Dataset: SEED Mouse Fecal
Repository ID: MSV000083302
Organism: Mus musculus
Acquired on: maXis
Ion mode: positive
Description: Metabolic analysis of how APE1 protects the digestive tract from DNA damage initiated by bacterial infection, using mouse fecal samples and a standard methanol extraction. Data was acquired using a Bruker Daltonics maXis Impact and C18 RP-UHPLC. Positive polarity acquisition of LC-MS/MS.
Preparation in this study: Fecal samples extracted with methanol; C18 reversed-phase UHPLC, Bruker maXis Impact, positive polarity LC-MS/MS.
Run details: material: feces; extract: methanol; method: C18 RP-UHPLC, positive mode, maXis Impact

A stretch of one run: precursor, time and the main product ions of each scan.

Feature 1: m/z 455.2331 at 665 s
121.0666|2205;
123.0446|10000;
137.0602|3870;
138.0651|1672;
165.0558|1956;
179.0712|2971;
179.1086|2378;
181.0859|4133;
183.0683|2937;
191.0718|1776;
193.0873|4387;
195.1040|1914;
197.0829|3042;
207.1054|1935;
209.0833|8149;
211.0970|2218;
223.0985|3560;
235.1345|2515;
237.1137|3926;
251.1317|3650;
253.1076|1921;
255.1250|3794;
265.1099|2812;
267.1262|4160;
293.1761|1763;
295.1586|1908;
453.2158|2646;
455.2312|2094

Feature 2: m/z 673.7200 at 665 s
123.0451|1360;
137.0596|687;
181.0879|760;
183.0668|536;
193.0894|725;
195.1022|782;
197.0824|892;
209.0838|865;
211.0997|462;
221.1174|518;
223.1005|889;
237.1138|677;
253.1124|527;
253.1498|388;
255.1266|1198;
283.1215|519;
295.1566|527;
313.1690|1132;
329.1656|1683;
341.1621|708;
351.1856|438;
357.1654|422;
369.2009|603;
387.2043|396;
671.3601|405;
671.4000|617;
671.6028|1832;
673.7172|10000

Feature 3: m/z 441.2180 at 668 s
121.0650|3333;
123.0441|10000;
137.0606|4319;
177.0922|3340;
179.0721|3960;
179.1100|2207;
181.0862|7988;
183.0650|3054;
191.0718|1581;
193.0875|4358;
195.1022|3889;
197.0804|5166;
207.1042|1569;
209.0825|4041;
211.0993|2036;
223.1000|2739;
235.1357|4421;
237.1124|5132;
237.1491|1917;
251.1311|3416;
253.1434|1708;
255.1261|4028;
267.1288|3606;
295.1579|2378;
311.1543|1658;
313.1728|1803;
439.2385|2517;
441.2156|1827

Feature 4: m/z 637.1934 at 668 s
123.0436|3176;
137.0598|1948;
181.0863|1631;
183.0679|829;
191.0707|692;
193.0872|601;
195.1015|955;
197.0828|1710;
209.0825|1039;
211.0976|668;
217.1103|633;
221.1204|652;
223.0995|928;
237.1151|953;
251.1302|968;
255.1252|925;
267.1259|583;
283.1196|1166;
313.1658|724;
323.1508|888;
325.1684|620;
329.1637|3098;
330.1685|668;
337.1691|745;
341.1663|692;
345.1612|720;
635.3937|771;
637.1935|10000

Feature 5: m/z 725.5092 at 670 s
123.0443|628;
137.0601|205;
181.0871|281;
193.0879|252;
195.1035|288;
197.0836|201;
209.0821|312;
211.0990|218;
237.1156|358;
255.1247|263;
295.1599|234;
329.1635|253;
387.2030|224;
409.2740|270;
438.2988|253;
447.3029|209;
496.3386|311;
505.3433|198;
621.4319|221;
679.4707|212;
685.4477|1136;
686.4468|602;
721.7477|379;
722.0031|500;
722.2556|254;
722.4880|198;
723.3898|201;
725.5087|10000

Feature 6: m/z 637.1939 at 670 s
123.0442|1609;
137.0596|1300;
163.0767|586;
181.0881|1140;
183.0653|613;
193.0882|834;
195.1040|922;
197.0845|1550;
209.0834|1575;
211.0985|704;
223.0972|1111;
237.1135|778;
251.1324|557;
255.1241|1128;
267.1240|684;
271.1205|557;
293.1431|564;
295.1569|626;
313.1659|586;
323.1570|687;
325.1653|613;
329.1622|2520;
337.1698|618;
341.1679|581;
345.1566|728;
369.1955|757;
635.3625|696;
637.1931|10000

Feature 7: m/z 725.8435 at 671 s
117.0931|127;
123.0441|309;
137.0598|163;
181.0859|118;
195.1033|139;
197.0815|146;
209.0830|124;
211.0964|117;
237.1141|144;
255.1261|161;
329.1645|132;
367.1792|130;
380.2510|176;
389.2560|170;
409.2732|224;
438.2943|283;
447.3036|236;
467.3190|198;
496.3375|239;
496.8440|130;
525.3627|130;
554.3797|169;
621.4364|159;
679.4642|146;
685.4486|602;
686.4510|327;
722.2487|230;
725.8425|10000

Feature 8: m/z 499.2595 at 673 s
121.0654|1538;
123.0440|10000;
137.0598|2505;
138.0669|1737;
177.0926|2529;
179.0703|4062;
179.1069|3157;
181.0870|5576;
183.0666|2554;
193.0866|2876;
195.1030|4329;
197.0822|2483;
209.0832|2708;
211.0968|2443;
221.1190|1931;
223.1003|3157;
235.1346|2693;
237.1151|4058;
239.1296|1492;
251.1294|2549;
253.1103|1835;
253.1466|1564;
255.1262|4792;
267.1253|2233;
293.1774|1844;
295.1571|3320;
497.2804|2192;
499.2576|2284

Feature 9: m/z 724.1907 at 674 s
117.0938|1051;
123.0445|1410;
181.0861|823;
186.1273|629;
329.1657|764;
380.2546|723;
389.2581|1071;
409.2730|1583;
438.2956|1376;
447.3003|1080;
467.3156|1466;
467.8227|826;
496.3384|1146;
496.8414|697;
505.3433|888;
525.3576|949;
554.3823|693;
563.3895|727;
621.4322|1025;
679.4736|995;
685.4486|2340;
686.4596|973;
720.9961|5591;
721.2482|10000;
721.4991|8257;
721.7513|5146;
721.9998|2495;
722.2517|1175

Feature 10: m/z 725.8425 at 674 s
117.0929|107;
123.0441|153;
181.0887|93;
255.1253|91;
313.2065|106;
329.1641|92;
380.2515|132;
389.2569|163;
409.2743|227;
438.2963|327;
438.7978|151;
447.3017|142;
467.3173|262;
467.8177|104;
496.3375|178;
496.8401|97;
505.3465|108;
525.3588|154;
525.8625|123;
554.3851|108;
563.3857|101;
583.4037|102;
621.4274|122;
679.4716|149;
685.4487|260;
686.4545|111;
722.2517|90;
725.8425|10000

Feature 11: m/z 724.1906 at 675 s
117.0932|948;
123.0437|730;
175.1371|726;
197.0837|763;
351.2340|711;
371.2490|705;
380.2548|1238;
389.2577|1116;
409.2751|1581;
438.2971|1346;
447.2987|1564;
467.3189|1996;
467.8209|948;
496.3386|1643;
505.3442|1109;
525.3605|1102;
554.3850|1057;
583.4034|698;
621.4305|1052;
679.4720|963;
685.4459|1779;
686.4581|959;
720.9971|6436;
721.2491|10000;
721.4988|7798;
721.7490|5645;
722.0006|2896;
722.2499|1211

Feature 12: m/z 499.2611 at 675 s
121.0646|3369;
123.0443|10000;
137.0603|2896;
177.0925|2654;
179.1065|2042;
181.0867|8525;
193.0875|3074;
195.1017|3687;
197.0831|3638;
209.0818|3079;
221.1174|2300;
223.0993|3064;
235.1343|2622;
237.1136|5757;
251.0949|1709;
251.1301|3433;
253.1109|2134;
253.1458|2734;
255.1253|4224;
291.1620|1693;
295.1591|2499;
307.1591|2080;
309.1709|1993;
311.1536|2074;
369.1945|2117;
497.2401|1720;
497.2841|2578;
499.2564|2338
